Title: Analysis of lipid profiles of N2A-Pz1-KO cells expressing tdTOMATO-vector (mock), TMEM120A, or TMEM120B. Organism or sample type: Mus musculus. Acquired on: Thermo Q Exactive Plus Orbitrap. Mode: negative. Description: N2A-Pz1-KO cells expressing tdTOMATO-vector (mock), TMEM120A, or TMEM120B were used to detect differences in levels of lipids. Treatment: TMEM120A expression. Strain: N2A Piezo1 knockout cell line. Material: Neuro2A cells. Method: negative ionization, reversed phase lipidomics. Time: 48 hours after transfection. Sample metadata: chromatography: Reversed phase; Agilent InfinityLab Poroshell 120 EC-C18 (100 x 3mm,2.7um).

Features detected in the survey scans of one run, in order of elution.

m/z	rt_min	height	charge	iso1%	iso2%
934.6382	13.60	2.5e5	1	46	-
832.5991	13.60	2.3e5	-	-	-
1129.7452	13.60	1.4e5	2	98	-
912.5964	13.60	9.7e4	-	-	-
634.4087	13.60	8.7e4	-	-	-
914.6512	13.60	8.2e4	-	-	-
650.4035	13.60	8.0e4	-	-	-
417.3218	13.60	4.7e4	-	-	-
427.3599	13.61	1.4e5	-	-	-
769.5369	13.61	1.3e5	-	-	-
486.8974	13.61	1.0e5	-	-	-
432.8676	13.61	8.8e4	-	-	-
796.5897	13.61	8.6e4	-	-	-
470.3703	13.61	8.1e4	-	-	-
962.3318	13.61	7.5e4	-	-	-
902.6512	13.61	7.3e4	-	-	-
822.5285	13.61	5.5e4	-	-	-
1173.7619	13.62	2.7e5	-	-	-
851.6037	13.62	1.8e5	-	-	-
786.6123	13.62	1.8e5	-	-	-
427.0535	13.62	6.7e4	-	-	-
795.5526	13.63	3.7e5	-	-	-
511.4839	13.63	1.5e5	-	-	-
651.9483	13.63	1.1e5	1	33	-
227.0539	13.63	1.1e5	-	-	-
609.9017	13.63	9.0e4	-	-	-
461.0145	13.63	6.4e4	-	-	-
213.1496	13.63	5.3e4	-	-	-
864.6143	13.63	5.3e4	-	-	-
443.0661	13.63	5.3e4	-	-	-
901.6201	13.63	5.1e4	-	-	-
661.5173	13.64	2.1e5	-	-	-
240.9833	13.64	1.3e5	-	-	-
805.6085	13.64	7.1e4	-	-	-
288.9976	13.64	6.4e4	-	-	-
948.1553	13.64	5.1e4	-	-	-
403.3398	13.64	5.0e4	-	-	-
1143.2548	13.65	3.3e5	2	75	-
764.5827	13.65	2.5e5	-	-	-
953.2938	13.65	9.4e4	-	-	-
625.4967	13.65	8.1e4	-	-	-
253.1444	13.65	7.9e4	-	-	-
471.4224	13.65	6.2e4	-	-	-
1125.9264	13.65	5.0e4	-	-	-
579.3936	13.66	1.4e5	-	-	-
623.9173	13.66	1.3e5	-	-	-
1098.9084	13.66	1.1e5	-	-	-
697.4911	13.66	1.0e5	-	-	-
696.4883	13.66	1.0e5	-	-	-
515.4295	13.66	7.4e4	-	-	-
471.3665	13.66	1.3e5	-	-	-
834.3039	13.66	9.8e4	-	-	-
884.6025	13.66	9.5e4	-	-	-
668.4554	13.66	8.4e4	-	-	-
952.2669	13.67	1.7e5	1	42	36
1164.7556	13.67	1.2e5	-	-	-
746.5517	13.67	6.5e4	-	-	-
1142.7526	13.68	2.7e5	-	-	-
1124.9224	13.68	7.4e4	-	-	-
651.9119	13.69	6.2e4	-	-	-
818.8752	13.69	6.2e4	-	-	-
815.6302	13.70	3.6e5	-	-	-
902.8567	13.70	1.8e5	1	63	-
876.8410	13.70	1.5e5	-	-	-
820.7771	13.70	1.5e5	-	-	-
1163.7520	13.70	1.5e5	-	-	-
226.0576	13.70	6.3e4	-	-	-
702.5083	13.71	2.9e5	-	-	-
337.3109	13.71	2.5e5	-	-	-
961.1634	13.71	2.3e5	2	88	-
266.1509	13.71	2.1e5	-	-	-
1124.6397	13.71	1.6e5	-	-	-
563.4678	13.71	1.6e5	-	-	-
1098.6245	13.71	1.3e5	-	-	-
389.2695	13.71	5.5e4	-	-	-
729.5272	13.72	3.3e5	-	-	-
745.5491	13.72	1.6e5	-	-	-
581.8733	13.72	1.3e5	-	-	-
823.6066	13.72	9.3e4	-	-	-
389.2889	13.72	7.2e4	-	-	-
804.6048	13.72	3.8e5	-	-	-
392.3612	13.72	2.2e5	-	-	-
960.3527	13.72	2.0e5	-	-	-
698.5139	13.72	1.9e5	1	42	-
257.2393	13.72	1.4e5	-	-	-
678.2631	13.72	1.1e5	-	-	-
1178.7862	13.72	1.0e5	-	-	-
489.3941	13.72	7.5e4	-	-	-
677.5525	13.73	2.6e5	1	46	-
816.6327	13.73	2.6e5	-	-	-
961.5246	13.73	2.5e5	2	59	-
309.2796	13.73	2.2e5	-	-	-
800.5838	13.73	2.1e5	-	-	-
877.6190	13.73	2.0e5	-	-	-
776.5253	13.73	2.0e5	-	-	-
796.5496	13.73	1.8e5	-	-	-
817.8441	13.73	1.2e5	-	-	-
313.1643	13.73	9.1e4	-	-	-
744.5278	13.73	9.1e4	-	-	-
744.5550	13.74	3.9e5	1	76	-
250.1447	13.74	3.1e5	-	-	-
661.5559	13.74	3.1e5	1	48	-
282.2517	13.74	2.4e5	-	-	-
974.1709	13.74	2.2e5	-	-	-
857.6125	13.74	1.6e5	-	-	-
662.5208	13.74	1.3e5	-	-	-
421.4046	13.74	1.3e5	-	-	-
730.5294	13.74	1.1e5	-	-	-
880.6310	13.74	8.5e4	-	-	-
772.5572	13.74	7.3e4	-	-	-
227.2016	13.75	3.3e5	-	-	-
738.2814	13.75	1.4e5	-	-	-
787.6158	13.75	1.4e5	-	-	-
778.2982	13.75	1.3e5	-	-	-
974.6719	13.75	1.1e5	-	-	-
256.2394	13.75	1.1e5	-	-	-
267.1435	13.75	8.6e4	-	-	-
303.2326	13.75	7.7e4	-	-	-
776.5537	13.76	3.2e5	-	-	-
798.3037	13.76	2.4e5	-	-	-
698.2696	13.76	2.4e5	1	41	-
524.0236	13.76	1.5e5	-	-	-
271.2276	13.76	1.2e5	-	-	-
1044.5679	13.76	1.2e5	-	-	-
233.0452	13.76	7.6e4	-	-	-
383.3528	13.76	7.5e4	-	-	-
819.0476	13.77	2.1e5	1	48	-
727.5396	13.77	1.7e5	-	-	-
343.2851	13.77	1.4e5	-	-	-
412.3873	13.77	1.2e5	-	-	-
653.4993	13.77	6.5e4	-	-	-
285.2708	13.78	2.6e5	-	-	-
703.5288	13.78	2.0e5	-	-	-
467.4100	13.78	1.1e5	-	-	-
778.5413	13.79	3.9e5	1	56	-
277.1806	13.79	2.3e5	-	-	-
699.4796	13.79	2.0e5	-	-	-
297.2433	13.79	1.0e5	-	-	-
411.3840	13.79	3.5e5	-	-	-
770.5673	13.79	3.2e5	-	-	-
594.3792	13.79	1.7e5	-	-	-
533.9997	13.79	1.0e5	-	-	-
327.1801	13.79	8.5e4	-	-	-
266.1510	13.80	3.5e5	-	-	-
990.2670	13.80	3.4e5	-	-	-
817.5615	13.80	3.3e5	-	-	-
453.3945	13.80	3.2e5	1	30	-
798.5283	13.80	2.5e5	-	-	-
974.6725	13.80	2.1e5	-	-	-
758.2906	13.80	2.1e5	-	-	-
961.0219	13.80	2.0e5	-	-	-
974.0308	13.80	1.7e5	-	-	-
233.1545	13.80	1.5e5	-	-	-
293.1791	13.80	1.5e5	-	-	-
1016.5357	13.80	9.4e4	-	-	-
233.1030	13.80	8.8e4	-	-	-
664.5749	13.80	7.8e4	-	-	-
806.5946	13.81	4.0e5	-	-	-
312.1717	13.81	3.8e5	-	-	-
927.6156	13.81	3.7e5	-	-	-
687.5345	13.81	2.5e5	-	-	-
712.5300	13.81	1.9e5	-	-	-
905.6698	13.81	1.7e5	-	-	-
269.2120	13.81	1.2e5	-	-	-
479.3225	13.81	8.5e4	-	-	-
688.5293	13.82	3.6e5	-	-	-
581.3709	13.82	2.5e5	-	-	-
803.6306	13.82	1.2e5	-	-	-
1164.7556	13.82	1.1e5	-	-	-
866.6504	13.82	1.1e5	-	-	-
267.1600	13.82	1.0e5	-	-	-
974.5330	13.83	1.6e5	-	-	-
234.9757	13.83	1.1e5	-	-	-
770.5531	13.84	3.3e5	-	-	-
310.2750	13.84	2.7e5	-	-	-
764.5829	13.84	2.2e5	-	-	-
806.3006	13.84	1.2e5	-	-	-
873.5492	13.84	1.1e5	-	-	-
474.4031	13.84	9.6e4	-	-	-
823.5693	13.84	7.7e4	-	-	-
906.6254	13.85	3.0e5	1	67	-
381.3735	13.85	2.9e5	1	41	-
816.6142	13.85	2.9e5	1	53	-
689.5333	13.85	2.1e5	-	-	-
211.0975	13.85	1.4e5	-	-	-
663.5718	13.85	1.2e5	-	-	-
297.2797	13.85	1.1e5	-	-	-
847.5854	13.85	2.7e5	1	57	-
253.2172	13.85	2.3e5	-	-	-
824.5427	13.86	3.2e5	-	-	-
820.5645	13.86	3.1e5	-	-	-
326.1873	13.86	2.9e5	-	-	-
919.6295	13.86	2.3e5	-	-	-
340.2029	13.86	2.2e5	-	-	-
848.6222	13.86	2.0e5	-	-	-
597.4729	13.86	1.4e5	-	-	-
267.1436	13.86	1.1e5	-	-	-
729.5443	13.87	1.9e5	-	-	-
298.1560	13.87	1.6e5	-	-	-
856.6097	13.88	2.5e5	-	-	-
